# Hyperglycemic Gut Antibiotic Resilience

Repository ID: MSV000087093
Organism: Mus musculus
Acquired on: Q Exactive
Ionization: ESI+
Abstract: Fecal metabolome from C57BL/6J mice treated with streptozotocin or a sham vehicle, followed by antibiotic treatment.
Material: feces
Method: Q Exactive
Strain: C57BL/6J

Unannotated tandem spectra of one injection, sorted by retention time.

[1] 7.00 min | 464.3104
BEGIN PEAKS
67.053 0.08
79.053 0.11
81.069 0.10
91.053 0.22
93.069 0.20
95.084 0.07
105.069 0.11
117.068 0.08
119.084 0.06
121.063 1.00
131.084 0.09
138.090 0.14
145.099 0.07
149.094 0.13
END PEAKS

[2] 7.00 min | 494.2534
BEGIN PEAKS
55.054 0.04
60.080 0.15
69.069 0.07
71.072 0.05
81.069 0.05
86.095 0.49
98.983 0.07
104.052 0.05
104.106 1.00
124.998 0.24
184.071 0.94
258.113 0.05
476.239 0.07
476.307 0.08
END PEAKS

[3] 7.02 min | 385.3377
BEGIN PEAKS
55.054 0.02
67.054 0.04
81.069 0.03
84.080 1.00
95.084 0.03
105.069 0.03
109.100 0.02
130.085 0.10
133.100 0.03
147.111 0.04
322.307 0.10
385.339 0.30
END PEAKS

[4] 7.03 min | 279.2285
BEGIN PEAKS
55.054 0.09
67.053 0.34
69.069 0.11
79.053 0.09
81.069 0.40
93.069 0.14
95.084 0.38
109.100 0.17
121.100 0.10
173.049 0.16
201.044 0.58
219.054 1.00
261.218 0.09
279.228 0.34
END PEAKS

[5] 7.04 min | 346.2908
BEGIN PEAKS
55.054 0.19
67.053 0.76
69.069 0.25
79.053 0.21
81.069 1.00
83.084 0.15
93.069 0.24
95.084 0.80
107.084 0.15
109.100 0.50
121.100 0.22
123.115 0.24
261.218 0.19
279.228 0.45
END PEAKS

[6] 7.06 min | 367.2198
BEGIN PEAKS
60.944 0.08
67.054 0.10
69.069 0.19
70.064 0.13
71.068 0.07
72.080 0.15
81.069 0.10
86.095 0.36
91.053 0.09
93.069 0.08
95.084 0.20
119.084 0.11
228.230 0.08
367.219 1.00
END PEAKS

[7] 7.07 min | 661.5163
BEGIN PEAKS
67.053 0.50
69.069 0.24
81.069 0.66
93.069 0.22
95.084 0.53
109.100 0.33
121.100 0.16
123.115 0.14
135.115 0.14
261.218 0.23
279.228 1.00
297.238 0.65
311.253 0.15
329.265 0.21
END PEAKS

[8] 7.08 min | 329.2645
BEGIN PEAKS
55.054 0.23
67.053 0.70
69.069 0.34
79.053 0.18
81.069 1.00
83.085 0.18
93.069 0.27
95.084 0.80
109.100 0.48
121.100 0.21
123.115 0.21
135.115 0.13
261.218 0.21
279.228 0.73
END PEAKS

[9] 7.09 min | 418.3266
BEGIN PEAKS
55.054 0.04
67.054 0.04
69.069 0.04
81.069 0.05
83.084 0.02
91.053 0.05
93.069 0.08
95.084 0.05
103.053 0.04
105.069 0.02
121.063 1.00
138.090 0.25
400.316 0.07
418.324 0.22
END PEAKS

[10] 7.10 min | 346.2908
BEGIN PEAKS
55.054 0.16
67.053 0.66
69.069 0.28
79.053 0.21
81.069 1.00
93.069 0.27
95.084 0.78
107.084 0.18
109.100 0.57
121.100 0.23
123.115 0.26
135.115 0.14
261.218 0.22
279.229 0.48
END PEAKS

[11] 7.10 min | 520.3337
BEGIN PEAKS
60.080 0.06
86.095 0.29
98.983 0.02
104.106 0.03
124.998 0.19
184.071 1.00
520.332 0.03
END PEAKS

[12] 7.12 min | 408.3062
BEGIN PEAKS
81.069 0.27
93.069 0.15
95.084 0.23
105.068 0.11
107.084 0.11
119.084 0.12
121.100 0.11
133.099 0.12
145.099 0.13
159.115 0.15
337.248 0.32
355.258 1.00
373.268 0.50
408.308 0.12
END PEAKS

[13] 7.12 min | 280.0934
BEGIN PEAKS
55.054 0.20
67.053 0.72
69.069 0.25
79.053 0.23
81.069 0.79
93.069 0.26
95.084 0.68
107.084 0.17
109.100 0.33
121.100 0.17
202.047 0.16
219.054 0.29
220.057 0.34
280.093 1.00
END PEAKS

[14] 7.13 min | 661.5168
BEGIN PEAKS
55.054 0.16
67.053 0.49
69.069 0.19
81.069 0.69
93.069 0.21
95.084 0.67
107.084 0.17
109.100 0.34
121.100 0.20
123.115 0.18
261.218 0.20
279.228 1.00
297.239 0.63
329.265 0.19
END PEAKS

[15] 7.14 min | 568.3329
BEGIN PEAKS
60.080 0.18
67.053 0.03
71.072 0.06
79.053 0.02
86.095 0.57
91.053 0.03
93.069 0.02
98.983 0.04
104.106 1.00
124.998 0.31
184.071 0.97
550.321 0.05
568.331 0.21
END PEAKS

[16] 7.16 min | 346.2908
BEGIN PEAKS
55.054 0.21
67.053 0.76
69.069 0.21
79.053 0.18
81.069 1.00
83.084 0.16
93.069 0.25
95.084 0.93
107.084 0.18
109.100 0.50
121.100 0.31
123.115 0.27
261.218 0.24
279.228 0.42
END PEAKS

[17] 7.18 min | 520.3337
BEGIN PEAKS
60.080 0.18
67.053 0.03
71.072 0.07
81.069 0.03
86.095 0.58
95.084 0.02
98.983 0.03
104.106 1.00
124.998 0.30
184.071 1.00
502.322 0.06
520.332 0.29
END PEAKS

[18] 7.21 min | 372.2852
BEGIN PEAKS
67.054 0.26
72.043 1.00
79.053 0.39
81.069 0.24
91.053 0.45
93.069 0.26
105.069 0.26
107.084 0.15
117.068 0.15
119.084 0.21
129.068 0.14
131.084 0.25
145.099 0.14
372.285 0.35
END PEAKS

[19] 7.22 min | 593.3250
BEGIN PEAKS
120.079 0.03
138.090 0.03
180.100 0.53
241.130 0.04
242.138 0.04
273.156 0.11
299.135 0.04
301.151 1.00
302.153 0.05
305.183 0.05
466.229 0.03
467.235 0.06
468.238 0.03
593.325 0.09
END PEAKS

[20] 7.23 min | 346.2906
BEGIN PEAKS
55.054 0.21
67.054 0.90
69.069 0.30
79.053 0.25
81.069 0.98
83.084 0.21
93.069 0.31
95.084 1.00
107.084 0.19
109.100 0.57
121.100 0.21
123.115 0.25
261.218 0.26
279.228 0.63
END PEAKS

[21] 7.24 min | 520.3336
BEGIN PEAKS
60.080 0.17
67.054 0.03
71.072 0.06
81.069 0.02
86.095 0.49
98.983 0.02
104.106 1.00
124.998 0.26
184.071 0.91
502.322 0.08
520.333 0.33
END PEAKS

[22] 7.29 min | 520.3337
BEGIN PEAKS
60.080 0.16
67.053 0.03
69.069 0.02
71.072 0.06
81.069 0.03
86.095 0.56
98.983 0.03
104.106 1.00
124.998 0.29
184.071 0.99
502.323 0.09
520.333 0.33
END PEAKS

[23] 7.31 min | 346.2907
BEGIN PEAKS
55.054 0.23
67.053 0.85
69.069 0.35
79.053 0.18
81.069 1.00
83.085 0.16
93.069 0.27
95.084 0.63
107.084 0.23
109.100 0.53
121.100 0.28
123.115 0.25
261.217 0.21
279.228 0.41
END PEAKS

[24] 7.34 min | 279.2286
BEGIN PEAKS
55.054 0.09
67.053 0.37
69.069 0.11
79.053 0.10
81.069 0.46
93.069 0.13
95.084 0.39
109.100 0.18
121.100 0.10
173.049 0.14
201.044 0.52
219.054 1.00
261.218 0.09
279.228 0.44
END PEAKS

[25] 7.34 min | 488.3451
BEGIN PEAKS
70.064 0.19
71.048 0.25
86.095 1.00
88.075 0.04
90.036 0.13
101.041 0.10
116.069 0.06
118.067 0.25
119.052 0.11
136.078 0.89
146.062 0.05
231.150 0.11
249.161 0.18
470.335 0.32
END PEAKS

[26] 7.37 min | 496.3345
BEGIN PEAKS
57.069 0.04
60.080 0.06
81.069 0.04
86.095 0.28
95.084 0.03
98.983 0.26
104.106 0.06
124.998 0.18
155.008 0.20
173.019 0.04
184.071 1.00
229.044 0.03
341.300 0.03
496.331 0.04
END PEAKS

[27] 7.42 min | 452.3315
BEGIN PEAKS
81.069 0.16
93.069 0.10
95.085 0.15
105.069 0.08
107.084 0.13
109.100 0.15
119.084 0.09
121.100 0.11
133.100 0.08
135.115 0.09
147.115 0.07
161.131 0.08
339.263 0.10
357.274 1.00
END PEAKS

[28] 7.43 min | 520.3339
BEGIN PEAKS
55.054 0.02
60.080 0.15
67.053 0.03
71.072 0.06
81.069 0.03
86.095 0.49
95.084 0.03
98.983 0.03
104.106 0.89
124.998 0.25
184.071 1.00
502.323 0.07
520.331 0.29
END PEAKS

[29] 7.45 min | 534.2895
BEGIN PEAKS
60.080 0.04
67.054 0.02
69.069 0.03
71.072 0.04
79.053 0.02
81.069 0.04
86.095 0.24
95.084 0.02
104.106 1.00
462.265 0.03
463.262 0.03
475.216 0.22
534.289 0.16
END PEAKS

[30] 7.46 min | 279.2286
BEGIN PEAKS
55.054 0.08
67.053 0.25
69.069 0.07
79.053 0.07
81.069 0.30
93.069 0.09
95.084 0.24
109.100 0.12
121.100 0.08
173.049 0.14
201.044 0.52
219.054 1.00
261.218 0.08
279.228 0.26
END PEAKS

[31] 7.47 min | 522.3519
BEGIN PEAKS
56.049 0.04
60.080 0.07
86.095 0.32
91.053 0.04
98.983 0.03
104.051 0.05
104.106 0.06
117.068 0.05
124.998 0.20
152.105 0.07
184.071 1.00
504.325 0.03
522.345 0.04
END PEAKS

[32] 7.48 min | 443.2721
BEGIN PEAKS
55.054 0.09
67.053 0.10
69.069 0.11
81.069 0.16
93.069 0.12
95.084 0.19
105.068 0.09
109.100 0.11
121.100 0.09
149.094 1.00
151.073 0.19
165.089 0.66
425.337 0.08
443.269 0.16
END PEAKS

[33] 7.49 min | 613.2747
BEGIN PEAKS
95.084 0.15
107.084 0.14
126.020 0.69
157.099 0.13
159.115 0.15
208.061 0.13
209.130 0.22
227.140 0.14
319.238 0.16
337.248 0.33
462.261 1.00
480.271 0.52
498.282 0.42
516.294 0.16
END PEAKS

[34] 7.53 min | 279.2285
BEGIN PEAKS
67.053 0.17
69.069 0.06
79.053 0.06
81.069 0.20
93.069 0.07
95.048 0.06
95.084 0.17
109.100 0.08
149.022 0.53
173.049 0.15
201.044 0.49
219.054 1.00
261.218 0.07
279.228 0.20
END PEAKS

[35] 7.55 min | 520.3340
BEGIN PEAKS
60.080 0.17
67.053 0.04
71.072 0.04
81.069 0.04
86.095 0.51
95.084 0.04
98.983 0.03
104.106 0.93
124.998 0.27
184.071 1.00
502.321 0.08
520.332 0.33
END PEAKS

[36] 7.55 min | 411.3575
BEGIN PEAKS
55.054 0.03
67.053 0.04
69.069 0.07
81.069 0.12
83.084 0.03
93.069 0.03
95.084 0.10
109.100 0.06
121.100 0.04
123.115 0.02
135.079 0.03
149.094 1.00
189.125 0.03
411.357 0.04
END PEAKS

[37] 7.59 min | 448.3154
BEGIN PEAKS
67.054 0.09
79.053 0.17
81.069 0.09
91.053 0.18
93.069 0.10
95.084 0.07
105.069 1.00
117.069 0.08
119.084 0.06
121.063 0.07
122.095 0.29
131.084 0.10
145.100 0.06
448.314 0.06
END PEAKS

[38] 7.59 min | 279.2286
BEGIN PEAKS
67.053 0.14
79.053 0.05
81.069 0.18
93.069 0.06
95.048 0.04
95.084 0.14
109.100 0.06
121.100 0.05
149.021 0.20
173.049 0.17
201.044 0.49
219.054 1.00
261.219 0.05
279.228 0.17
END PEAKS

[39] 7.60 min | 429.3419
BEGIN PEAKS
67.053 0.14
69.069 0.16
72.044 0.17
79.053 0.08
81.069 0.13
86.095 1.00
91.053 0.13
93.069 0.13
95.084 0.10
128.105 0.53
145.132 0.80
149.094 0.71
151.073 0.10
429.342 0.13
END PEAKS

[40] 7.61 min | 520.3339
BEGIN PEAKS
55.054 0.02
60.080 0.14
67.053 0.04
70.064 0.05
71.072 0.04
81.069 0.04
86.095 0.53
98.983 0.03
104.106 1.00
124.998 0.29
149.094 0.02
184.071 0.93
502.321 0.06
520.333 0.29
END PEAKS

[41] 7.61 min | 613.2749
BEGIN PEAKS
81.069 0.13
95.084 0.15
119.084 0.12
126.020 0.68
145.100 0.11
199.146 0.12
209.130 0.23
227.140 0.16
319.238 0.16
337.249 0.36
462.261 1.00
480.272 0.53
498.282 0.39
516.290 0.17
END PEAKS

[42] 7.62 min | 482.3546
BEGIN PEAKS
57.069 0.02
60.080 0.09
71.072 0.03
86.095 0.26
98.983 0.02
104.106 1.00
124.998 0.17
184.071 0.15
482.355 0.31
END PEAKS

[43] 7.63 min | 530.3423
BEGIN PEAKS
57.069 0.10
69.069 0.08
70.064 0.07
81.069 0.08
84.080 0.09
85.064 0.09
91.053 0.22
133.100 1.00
147.079 0.06
149.094 0.21
153.089 0.06
171.100 0.16
189.110 0.19
313.270 0.07
END PEAKS

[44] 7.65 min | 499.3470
BEGIN PEAKS
67.053 0.06
79.053 0.04
81.069 0.04
84.080 1.00
91.053 0.06
93.069 0.04
95.084 0.04
105.069 0.04
129.101 0.21
130.084 0.07
131.084 0.04
189.121 0.10
327.285 0.03
499.348 0.04
END PEAKS

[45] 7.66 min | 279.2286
BEGIN PEAKS
67.053 0.12
79.053 0.04
81.069 0.15
93.069 0.05
95.048 0.05
95.084 0.14
109.100 0.07
121.100 0.05
149.022 0.15
171.034 0.04
173.049 0.14
201.044 0.54
219.054 1.00
279.228 0.16
END PEAKS

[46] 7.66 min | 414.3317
BEGIN PEAKS
67.053 0.22
69.069 0.14
71.085 0.36
79.053 0.35
81.069 0.19
88.111 1.00
91.053 0.44
93.069 0.24
105.069 0.30
117.068 0.17
119.084 0.22
129.068 0.14
131.084 0.23
414.332 0.20
END PEAKS

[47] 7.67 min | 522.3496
BEGIN PEAKS
55.054 0.02
60.080 0.16
69.069 0.04
71.072 0.04
81.069 0.02
86.095 0.52
95.084 0.02
98.983 0.04
104.106 1.00
124.998 0.25
184.071 0.99
504.337 0.08
522.348 0.32
END PEAKS

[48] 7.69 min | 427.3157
BEGIN PEAKS
81.069 0.08
93.069 0.06
95.084 0.10
107.084 0.06
109.100 0.09
121.100 0.06
123.079 0.09
123.115 0.05
135.115 0.07
149.094 0.75
151.073 1.00
177.089 0.05
191.104 0.26
205.120 0.11
END PEAKS

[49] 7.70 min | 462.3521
BEGIN PEAKS
69.069 0.06
81.069 0.11
93.069 0.06
95.084 0.12
105.069 0.07
107.084 0.07
109.100 0.08
123.079 0.07
135.115 0.08
149.094 0.07
151.074 1.00
165.089 0.09
191.104 0.28
205.120 0.16
END PEAKS

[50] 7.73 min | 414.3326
BEGIN PEAKS
67.053 0.26
69.069 0.20
71.085 0.41
79.053 0.35
81.069 0.29
88.111 1.00
91.053 0.44
93.069 0.30
105.069 0.31
117.068 0.15
119.084 0.25
131.084 0.26
145.100 0.16
414.330 0.24
END PEAKS

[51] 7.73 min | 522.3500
BEGIN PEAKS
60.080 0.16
69.069 0.03
71.072 0.05
81.069 0.04
86.095 0.54
98.983 0.04
104.052 0.03
104.106 0.99
117.068 0.03
124.998 0.31
152.105 0.03
184.071 1.00
504.337 0.08
522.349 0.35
END PEAKS

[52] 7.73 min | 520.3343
BEGIN PEAKS
55.054 0.03
60.080 0.14
67.053 0.04
70.064 0.03
71.072 0.05
81.069 0.03
86.095 0.46
95.084 0.03
98.983 0.04
104.106 0.99
124.998 0.27
184.071 1.00
502.323 0.09
520.334 0.33
END PEAKS

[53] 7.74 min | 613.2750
BEGIN PEAKS
95.084 0.13
105.068 0.13
119.084 0.14
126.020 0.64
159.115 0.13
199.146 0.13
209.130 0.21
227.141 0.19
319.239 0.17
337.248 0.30
462.261 1.00
480.272 0.53
498.282 0.41
516.290 0.12
END PEAKS

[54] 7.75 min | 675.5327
BEGIN PEAKS
67.054 0.65
69.069 0.28
79.053 0.18
81.069 0.76
93.069 0.24
95.084 0.84
107.084 0.23
109.100 0.39
121.100 0.22
123.115 0.16
261.218 0.27
279.228 1.00
297.239 0.58
329.264 0.29
END PEAKS

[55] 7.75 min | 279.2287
BEGIN PEAKS
67.054 0.10
79.053 0.04
81.069 0.14
93.069 0.04
95.048 0.06
95.084 0.12
109.100 0.04
121.100 0.04
149.022 0.10
173.049 0.16
201.044 0.58
219.054 1.00
261.217 0.03
279.228 0.14
END PEAKS

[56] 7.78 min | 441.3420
BEGIN PEAKS
67.053 0.12
72.043 0.15
72.080 0.43
79.053 0.09
81.069 0.14
91.053 0.11
93.069 0.11
95.084 0.09
105.069 0.08
114.090 1.00
119.084 0.08
131.084 0.08
131.116 0.47
149.094 0.13
END PEAKS

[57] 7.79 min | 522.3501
BEGIN PEAKS
55.054 0.04
60.080 0.16
69.069 0.03
71.072 0.06
81.069 0.04
86.095 0.52
91.053 0.03
98.983 0.06
104.106 0.95
124.998 0.25
152.105 0.05
184.071 1.00
504.338 0.08
522.348 0.32
END PEAKS

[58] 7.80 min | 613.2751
BEGIN PEAKS
81.069 0.12
105.069 0.14
126.020 0.66
157.099 0.12
199.146 0.13
208.061 0.18
209.130 0.21
227.140 0.16
319.237 0.22
337.248 0.34
462.261 1.00
480.271 0.57
498.283 0.35
516.291 0.14
END PEAKS

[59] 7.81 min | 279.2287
BEGIN PEAKS
67.053 0.11
79.053 0.04
81.069 0.15
93.069 0.04
95.048 0.04
95.084 0.12
107.084 0.04
109.100 0.06
121.100 0.04
149.022 0.11
173.049 0.14
201.044 0.57
219.054 1.00
279.228 0.15
END PEAKS

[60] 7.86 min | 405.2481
BEGIN PEAKS
173.081 0.15
188.091 0.18
188.105 0.24
202.120 0.11
203.115 0.47
304.130 0.17
332.161 0.22
333.155 0.32
334.164 0.09
347.171 0.13
349.186 1.00
389.217 0.26
390.220 0.46
405.248 0.98
END PEAKS

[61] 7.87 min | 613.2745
BEGIN PEAKS
67.053 0.14
84.080 0.47
95.084 0.13
105.069 0.15
126.020 0.65
208.061 0.18
209.130 0.23
227.140 0.15
319.238 0.23
337.247 0.28
462.261 1.00
480.271 0.52
498.284 0.33
516.291 0.15
END PEAKS

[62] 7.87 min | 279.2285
BEGIN PEAKS
55.054 0.05
67.053 0.17
69.069 0.05
79.053 0.06
81.069 0.21
93.069 0.07
95.084 0.18
109.100 0.07
121.100 0.05
149.022 0.07
173.049 0.12
201.044 0.53
219.054 1.00
279.228 0.16
END PEAKS

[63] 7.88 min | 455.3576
BEGIN PEAKS
67.053 0.11
69.069 0.15
72.043 0.19
79.053 0.13
81.069 0.09
86.095 1.00
91.053 0.14
93.069 0.09
105.069 0.09
119.084 0.06
128.105 0.55
131.084 0.07
145.132 0.78
455.358 0.16
END PEAKS

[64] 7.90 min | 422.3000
BEGIN PEAKS
67.053 0.09
79.053 0.08
81.069 0.10
91.053 0.13
93.069 0.17
95.084 0.05
103.053 0.06
105.068 0.08
107.084 0.05
119.084 0.07
121.063 1.00
131.084 0.05
138.089 0.17
422.297 0.07
END PEAKS

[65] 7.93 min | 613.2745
BEGIN PEAKS
81.069 0.16
84.080 0.26
95.084 0.18
119.084 0.15
126.020 0.61
157.099 0.18
159.115 0.14
209.130 0.21
227.140 0.15
319.237 0.14
337.247 0.43
462.261 1.00
480.271 0.53
498.280 0.42
END PEAKS

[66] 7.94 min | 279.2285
BEGIN PEAKS
67.053 0.24
69.069 0.08
79.053 0.08
81.069 0.29
93.069 0.10
95.084 0.23
109.100 0.11
121.099 0.08
149.021 0.08
173.049 0.14
201.044 0.51
219.054 1.00
261.217 0.08
279.228 0.30
END PEAKS

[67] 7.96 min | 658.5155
BEGIN PEAKS
55.054 0.39
67.053 1.00
79.053 0.57
81.069 0.93
93.069 0.71
95.084 0.56
97.100 0.31
107.084 0.73
109.100 0.51
121.100 0.59
135.115 0.57
277.212 0.78
295.223 0.47
327.248 0.59
END PEAKS

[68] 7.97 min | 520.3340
BEGIN PEAKS
58.065 0.03
60.080 0.17
67.053 0.05
70.064 0.04
71.072 0.05
81.069 0.05
86.095 0.47
95.084 0.05
98.983 0.05
104.106 0.96
124.998 0.30
184.071 1.00
502.319 0.09
520.333 0.31
END PEAKS

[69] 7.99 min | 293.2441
BEGIN PEAKS
55.054 0.15
67.053 0.90
69.069 0.16
79.053 0.13
81.069 1.00
93.069 0.17
95.084 0.95
107.084 0.14
109.100 0.49
121.100 0.15
123.115 0.24
137.131 0.15
261.216 0.13
293.245 0.17
END PEAKS

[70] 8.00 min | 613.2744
BEGIN PEAKS
67.053 0.29
81.069 0.41
93.068 0.19
95.084 0.31
109.100 0.18
126.021 0.52
209.130 0.21
280.231 0.15
319.238 0.22
337.248 0.26
462.261 1.00
480.273 0.37
498.279 0.35
516.293 0.17
END PEAKS

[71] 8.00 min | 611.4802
BEGIN PEAKS
55.054 0.21
67.053 0.63
69.069 0.20
79.053 0.20
81.069 1.00
93.069 0.20
95.084 0.81
109.100 0.40
121.100 0.18
123.115 0.19
261.218 0.22
279.228 0.78
297.238 0.31
593.466 0.20
END PEAKS

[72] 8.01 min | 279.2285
BEGIN PEAKS
67.053 0.22
69.069 0.06
79.053 0.07
81.069 0.23
93.069 0.07
95.084 0.22
109.100 0.09
121.100 0.07
149.021 0.06
173.049 0.12
201.044 0.51
219.054 1.00
261.218 0.06
279.228 0.22
END PEAKS

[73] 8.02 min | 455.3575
BEGIN PEAKS
67.053 0.11
69.069 0.14
72.043 0.18
79.053 0.12
81.069 0.12
86.095 1.00
91.053 0.14
93.069 0.13
95.084 0.11
98.983 0.10
128.105 0.40
131.084 0.09
145.132 0.61
155.008 0.09
END PEAKS

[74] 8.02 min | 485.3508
BEGIN PEAKS
57.069 0.12
71.085 0.07
73.027 0.04
81.069 0.03
85.100 0.04
89.059 0.24
91.053 0.28
93.069 0.03
105.069 0.18
133.099 1.00
147.079 0.04
149.094 0.03
177.110 0.05
313.270 0.10
END PEAKS

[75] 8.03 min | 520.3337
BEGIN PEAKS
55.054 0.03
60.080 0.15
67.054 0.05
69.069 0.05
71.072 0.05
81.069 0.06
86.095 0.52
95.084 0.04
98.983 0.03
104.106 0.93
124.998 0.30
184.071 1.00
502.324 0.08
520.334 0.32
END PEAKS

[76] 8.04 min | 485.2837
BEGIN PEAKS
57.069 0.10
69.069 0.03
71.085 0.05
89.059 0.11
91.053 0.29
98.983 0.03
105.069 0.14
111.079 0.02
133.100 1.00
147.079 0.03
149.095 0.03
171.099 0.03
177.110 0.02
313.270 0.10
END PEAKS

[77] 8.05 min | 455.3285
BEGIN PEAKS
67.053 0.02
69.069 0.03
72.043 0.03
79.053 0.02
81.069 0.02
86.095 0.16
91.053 0.02
93.069 0.02
98.983 0.02
115.035 0.17
128.105 0.09
145.132 0.13
155.009 0.02
455.328 1.00
END PEAKS

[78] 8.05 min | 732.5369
BEGIN PEAKS
57.069 0.38
69.069 0.05
71.085 0.26
73.064 0.12
85.100 0.18
87.043 0.12
89.059 1.00
111.115 0.04
117.090 0.10
133.084 0.49
177.110 0.22
213.219 0.04
257.244 0.08
301.269 0.05
END PEAKS

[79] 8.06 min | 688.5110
BEGIN PEAKS
57.069 0.38
71.085 0.25
73.064 0.09
85.100 0.15
87.043 0.09
89.059 1.00
97.100 0.04
117.090 0.07
133.084 0.49
177.110 0.17
257.244 0.08
301.269 0.05
671.481 0.05
688.510 0.04
END PEAKS

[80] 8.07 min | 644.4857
BEGIN PEAKS
57.069 0.41
69.069 0.04
71.085 0.26
73.064 0.09
85.100 0.16
87.043 0.08
89.059 1.00
117.090 0.06
133.084 0.41
177.110 0.19
257.244 0.08
301.269 0.07
627.461 0.07
644.479 0.05
END PEAKS

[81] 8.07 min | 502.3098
BEGIN PEAKS
57.069 0.11
69.033 0.05
69.069 0.06
79.053 0.07
81.069 0.08
85.064 0.12
91.053 0.24
111.079 0.09
127.074 0.07
133.100 1.00
149.094 0.29
153.089 0.08
171.099 0.16
189.110 0.16
END PEAKS

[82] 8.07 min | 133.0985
BEGIN PEAKS
91.053 1.00
104.061 0.13
105.069 0.20
133.100 0.34
END PEAKS

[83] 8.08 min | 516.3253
BEGIN PEAKS
57.069 0.14
69.033 0.05
69.069 0.06
79.053 0.06
81.069 0.08
85.064 0.13
91.053 0.19
111.079 0.09
127.074 0.09
133.100 1.00
149.094 0.28
153.089 0.08
171.099 0.17
189.110 0.19
END PEAKS

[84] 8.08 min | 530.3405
BEGIN PEAKS
57.069 0.08
69.069 0.04
79.053 0.05
81.069 0.04
85.064 0.10
91.053 0.15
111.079 0.07
127.074 0.06
133.100 1.00
149.094 0.20
153.089 0.07
171.100 0.16
189.110 0.19
485.283 0.05
END PEAKS

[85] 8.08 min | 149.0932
BEGIN PEAKS
53.002 0.11
63.049 0.04
65.038 0.08
66.947 0.04
79.053 0.86
91.053 0.06
93.069 0.10
107.084 0.07
121.027 0.11
121.100 0.05
139.038 0.05
149.094 1.00
END PEAKS

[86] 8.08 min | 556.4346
BEGIN PEAKS
57.069 0.36
71.085 0.28
73.064 0.07
85.100 0.18
87.043 0.05
89.059 1.00
117.090 0.05
133.084 0.45
177.110 0.19
221.135 0.06
257.244 0.11
301.270 0.06
371.221 0.08
539.409 0.16
END PEAKS

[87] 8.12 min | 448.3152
BEGIN PEAKS
67.053 0.11
79.053 0.09
81.069 0.08
91.053 0.16
93.069 0.18
95.084 0.06
103.053 0.06
105.069 0.11
117.068 0.06
119.084 0.07
121.063 1.00
131.084 0.09
138.090 0.13
448.312 0.09
END PEAKS

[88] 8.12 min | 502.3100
BEGIN PEAKS
57.069 0.09
69.069 0.04
79.053 0.05
81.069 0.06
85.064 0.10
91.053 0.21
109.064 0.05
111.079 0.10
127.074 0.08
133.100 1.00
149.094 0.32
153.089 0.06
171.100 0.17
189.110 0.17
END PEAKS

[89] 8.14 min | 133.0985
BEGIN PEAKS
91.053 1.00
104.061 0.13
105.068 0.20
133.100 0.34
END PEAKS

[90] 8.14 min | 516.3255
BEGIN PEAKS
57.069 0.10
69.033 0.05
79.053 0.07
81.069 0.06
85.064 0.10
91.053 0.20
111.079 0.09
127.074 0.07
133.099 1.00
149.094 0.28
153.089 0.07
171.099 0.16
189.110 0.18
485.285 0.06
END PEAKS

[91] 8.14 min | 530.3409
BEGIN PEAKS
57.069 0.10
69.069 0.05
79.053 0.05
81.069 0.06
85.064 0.13
91.053 0.18
111.079 0.07
127.074 0.07
133.099 1.00
149.094 0.21
153.089 0.08
171.099 0.18
189.110 0.23
485.283 0.05
END PEAKS
